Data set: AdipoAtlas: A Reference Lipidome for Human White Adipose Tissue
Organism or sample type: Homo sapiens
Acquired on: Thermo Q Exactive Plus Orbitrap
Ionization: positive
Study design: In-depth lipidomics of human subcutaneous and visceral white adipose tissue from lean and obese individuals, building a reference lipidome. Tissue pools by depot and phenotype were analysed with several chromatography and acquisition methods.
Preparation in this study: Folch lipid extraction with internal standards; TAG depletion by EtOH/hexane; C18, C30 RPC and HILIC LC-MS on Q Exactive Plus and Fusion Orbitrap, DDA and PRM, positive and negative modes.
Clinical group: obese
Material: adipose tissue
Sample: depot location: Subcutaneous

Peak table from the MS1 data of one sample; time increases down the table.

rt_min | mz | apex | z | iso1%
15.04 | 103.956 | 1.5e6 | - | -
15.04 | 121.966 | 6.8e5 | - | -
15.04 | 105.954 | 6.7e5 | - | -
15.05 | 214.084 | 1.2e6 | - | -
15.06 | 114.092 | 1.3e6 | - | -
15.06 | 754.538 | 1.3e6 | 1 | 54
15.07 | 102.092 | 3.4e6 | - | -
15.07 | 149.023 | 1.7e6 | - | -
15.08 | 223.096 | 1.1e6 | - | -
15.10 | 164.013 | 1.0e6 | 1 | 6
15.12 | 470.369 | 1.2e6 | 1 | 15
15.13 | 118.065 | 2.1e6 | - | -
15.13 | 141.000 | 4.6e6 | - | -
15.13 | 214.095 | 1.3e6 | 1 | 9
15.13 | 125.986 | 9.5e5 | - | -
15.14 | 469.365 | 3.9e6 | - | -
15.14 | 830.569 | 1.4e6 | 1 | 59
15.15 | 214.084 | 1.4e6 | - | -
15.15 | 407.328 | 1.3e6 | - | -
15.15 | 160.023 | 6.8e5 | - | -
15.16 | 109.065 | 6.4e5 | - | -
15.19 | 698.499 | 6.5e5 | 1 | 48
15.19 | 416.365 | 3.8e6 | 1 | 29
15.19 | 438.347 | 3.7e6 | 1 | 32
15.19 | 780.553 | 2.8e6 | 1 | 47
15.19 | 454.321 | 9.0e5 | 1 | 35
15.20 | 102.092 | 2.9e6 | - | -
15.20 | 159.011 | 1.6e6 | - | -
15.22 | 415.357 | 1.2e6 | - | -
15.23 | 226.951 | 2.3e6 | - | -
15.23 | 677.559 | 8.0e5 | - | -
15.23 | 621.524 | 7.9e5 | 1 | 58
15.25 | 220.935 | 9.4e5 | - | -
15.25 | 661.516 | 5.9e5 | - | -
15.27 | 730.538 | 5.0e6 | 1 | 45
15.27 | 114.092 | 1.6e6 | - | -
15.29 | 226.951 | 2.5e6 | - | -
15.29 | 118.065 | 2.1e6 | - | -
15.29 | 214.095 | 1.1e6 | - | -
15.32 | 141.000 | 4.5e6 | - | -
15.32 | 236.071 | 6.8e5 | 1 | 16
15.32 | 160.023 | 6.8e5 | - | -
15.33 | 214.084 | 1.4e6 | - | -
15.38 | 218.129 | 4.1e6 | 1 | 14
15.38 | 214.095 | 1.4e6 | - | -
15.40 | 149.023 | 2.0e6 | - | -
15.40 | 164.013 | 1.0e6 | - | -
15.40 | 121.966 | 6.7e5 | - | -
15.44 | 199.189 | 1.8e6 | 1 | 6
15.44 | 691.565 | 1.0e6 | - | -
15.44 | 184.073 | 7.9e5 | - | -
15.45 | 118.065 | 2.2e6 | - | -
15.46 | 690.562 | 4.6e6 | - | -
15.47 | 226.951 | 2.0e6 | - | -
15.47 | 508.405 | 5.7e5 | 1 | 18
15.48 | 711.541 | 3.0e6 | - | -
15.48 | 149.023 | 1.9e6 | - | -
15.48 | 159.011 | 1.6e6 | - | -
15.49 | 779.526 | 6.9e5 | - | -
15.50 | 507.402 | 1.6e6 | - | -
15.51 | 141.000 | 4.4e6 | - | -
15.51 | 102.092 | 3.2e6 | - | -
15.51 | 184.073 | 7.7e5 | - | -
15.51 | 828.551 | 7.5e5 | 1 | 55
15.52 | 806.569 | 4.6e6 | 1 | 50
15.52 | 712.544 | 1.4e6 | - | -
15.54 | 114.092 | 1.3e6 | - | -
15.56 | 149.023 | 1.9e6 | - | -
15.57 | 214.085 | 1.2e6 | - | -
15.58 | 226.951 | 2.0e6 | - | -
15.59 | 533.418 | 3.1e6 | - | -
15.59 | 214.096 | 1.1e6 | - | -
15.59 | 528.462 | 9.6e5 | 1 | 34
15.59 | 549.392 | 9.3e5 | 1 | 39
15.61 | 493.425 | 6.9e5 | - | -
15.62 | 534.421 | 1.1e6 | 1 | 19
15.63 | 102.092 | 2.7e6 | - | -
15.64 | 149.023 | 2.0e6 | - | -
15.64 | 114.092 | 1.5e6 | - | -
15.65 | 802.535 | 1.9e6 | 1 | 48
15.65 | 223.096 | 1.1e6 | - | -
15.65 | 870.523 | 7.4e5 | - | -
15.66 | 494.493 | 9.9e5 | - | -
15.66 | 516.475 | 6.6e5 | 1 | 38
15.67 | 214.085 | 1.4e6 | - | -
15.68 | 102.092 | 3.2e6 | - | -
15.68 | 660.516 | 1.2e6 | 1 | 35
15.68 | 715.574 | 5.7e5 | 1 | 48
15.70 | 118.065 | 2.0e6 | - | -
15.70 | 214.095 | 1.2e6 | - | -
15.70 | 141.000 | 4.5e6 | - | -
15.71 | 804.552 | 6.1e5 | - | -
15.74 | 214.085 | 1.4e6 | - | -
15.75 | 102.092 | 3.2e6 | - | -
15.75 | 1195.821 | 1.9e6 | - | -
15.75 | 718.538 | 1.4e6 | - | -
15.75 | 1199.773 | 1.1e6 | 1 | 87
15.75 | 1215.747 | 8.8e5 | 1 | 83
15.77 | 1194.818 | 2.5e6 | - | -
15.77 | 164.013 | 1.0e6 | - | -
15.77 | 1196.825 | 8.8e5 | - | -
15.77 | 719.541 | 6.0e5 | 1 | 26
15.78 | 226.951 | 2.2e6 | - | -
15.78 | 149.023 | 2.0e6 | - | -
15.78 | 214.085 | 1.2e6 | - | -
15.79 | 141.000 | 4.1e6 | - | -
15.79 | 118.065 | 2.0e6 | - | -
15.82 | 103.956 | 1.5e6 | - | -
15.82 | 220.935 | 7.9e5 | - | -
15.83 | 468.337 | 1.1e6 | - | -
15.83 | 452.362 | 3.4e6 | - | -
15.83 | 118.065 | 2.3e6 | - | -
15.83 | 149.023 | 2.2e6 | - | -
15.85 | 445.368 | 2.8e6 | 1 | 34
15.85 | 719.569 | 5.7e5 | - | -
15.86 | 559.433 | 3.9e6 | 1 | 37
15.86 | 768.553 | 1.4e6 | 1 | 47
15.86 | 453.366 | 1.1e6 | 1 | 13
15.89 | 102.092 | 3.3e6 | - | -
15.90 | 165.091 | 5.6e6 | - | -
15.90 | 519.441 | 1.7e6 | 1 | 40
15.90 | 575.407 | 8.6e5 | - | -
15.90 | 554.478 | 5.7e6 | 1 | 36
15.90 | 149.023 | 1.9e6 | - | -
15.90 | 114.092 | 1.5e6 | - | -
15.91 | 214.095 | 1.4e6 | - | -
15.93 | 165.091 | 3.8e6 | - | -
15.93 | 214.084 | 1.5e6 | - | -
15.93 | 160.023 | 6.8e5 | - | -
15.94 | 141.000 | 4.5e6 | - | -
15.94 | 118.065 | 2.1e6 | - | -
15.96 | 214.084 | 1.4e6 | - | -
15.96 | 149.023 | 2.1e6 | - | -
15.97 | 786.524 | 5.7e5 | - | -
15.98 | 532.470 | 3.2e6 | 1 | 37
15.99 | 778.536 | 9.0e5 | 1 | 47
16.02 | 149.023 | 2.2e6 | - | -
16.03 | 159.011 | 1.8e6 | - | -
16.04 | 510.488 | 4.2e6 | 1 | 38
16.04 | 492.477 | 2.3e6 | 1 | 35
16.04 | 177.055 | 2.2e6 | - | -
16.05 | 102.092 | 3.2e6 | - | -
16.05 | 742.561 | 2.4e6 | 1 | 47
16.05 | 569.541 | 1.0e6 | - | -
16.05 | 691.575 | 7.5e5 | 1 | 43
16.05 | 647.540 | 7.0e5 | 1 | 50
16.05 | 568.303 | 6.8e5 | 1 | 31
16.06 | 764.542 | 3.7e6 | 1 | 40
16.06 | 339.289 | 2.7e6 | 1 | 21
16.06 | 184.073 | 2.1e6 | - | -
16.06 | 766.575 | 1.2e6 | - | -
16.06 | 551.503 | 1.1e6 | 1 | 45
16.06 | 722.512 | 6.3e5 | 1 | 73
16.07 | 118.065 | 2.2e6 | - | -
16.07 | 809.589 | 1.3e6 | - | -
16.07 | 236.071 | 1.1e6 | - | -
16.07 | 581.497 | 8.4e5 | 1 | 20
16.08 | 125.986 | 9.8e5 | - | -
16.09 | 740.558 | 3.0e6 | 1 | 49
16.09 | 580.493 | 2.0e6 | - | -
16.09 | 775.547 | 7.6e5 | - | -
16.09 | 767.579 | 6.8e5 | - | -
16.10 | 214.085 | 1.1e6 | - | -
16.10 | 703.549 | 6.9e5 | - | -
16.10 | 771.572 | 6.0e5 | 1 | 30
16.11 | 797.529 | 9.8e5 | - | -
16.11 | 739.526 | 7.1e5 | 1 | 39
16.12 | 558.486 | 4.0e6 | 1 | 38
16.12 | 537.507 | 3.6e6 | - | -
16.12 | 368.389 | 1.4e6 | 1 | 27
16.12 | 862.624 | 1.3e6 | 1 | 58
16.12 | 757.538 | 6.7e5 | - | -
16.12 | 104.107 | 6.4e5 | - | -
16.12 | 783.514 | 6.0e5 | 1 | 32
16.13 | 884.606 | 1.9e6 | 1 | 46
16.13 | 371.264 | 1.6e6 | 2 | 45
16.13 | 770.569 | 1.4e6 | - | -
16.13 | 175.891 | 8.7e5 | - | -
16.15 | 722.548 | 2.2e6 | 2 | 80
16.15 | 538.510 | 6.1e5 | - | -
16.15 | 141.000 | 4.3e6 | - | -
16.15 | 159.011 | 1.7e6 | - | -
16.16 | 703.601 | 1.3e6 | - | -
16.16 | 371.358 | 5.7e5 | - | -
16.17 | 518.493 | 3.3e6 | 1 | 39
16.17 | 125.000 | 2.6e6 | - | -
16.17 | 704.545 | 1.1e6 | - | -
16.17 | 757.042 | 6.0e5 | - | -
16.18 | 726.058 | 4.5e6 | 1 | 17
16.18 | 707.586 | 9.7e5 | - | -
16.19 | 723.885 | 7.6e5 | 3 | 73
16.19 | 1073.831 | 6.6e5 | 2 | 103
16.20 | 829.554 | 9.4e5 | - | -
16.21 | 790.574 | 4.3e6 | - | -
16.21 | 832.584 | 3.9e6 | 1 | 49
16.21 | 1428.124 | 1.5e6 | 1 | 113
16.21 | 742.534 | 1.3e6 | 1 | 25
16.21 | 175.891 | 1.3e6 | - | -
16.21 | 766.563 | 1.8e6 | 1 | 18
16.21 | 1076.840 | 1.6e6 | 2 | 118
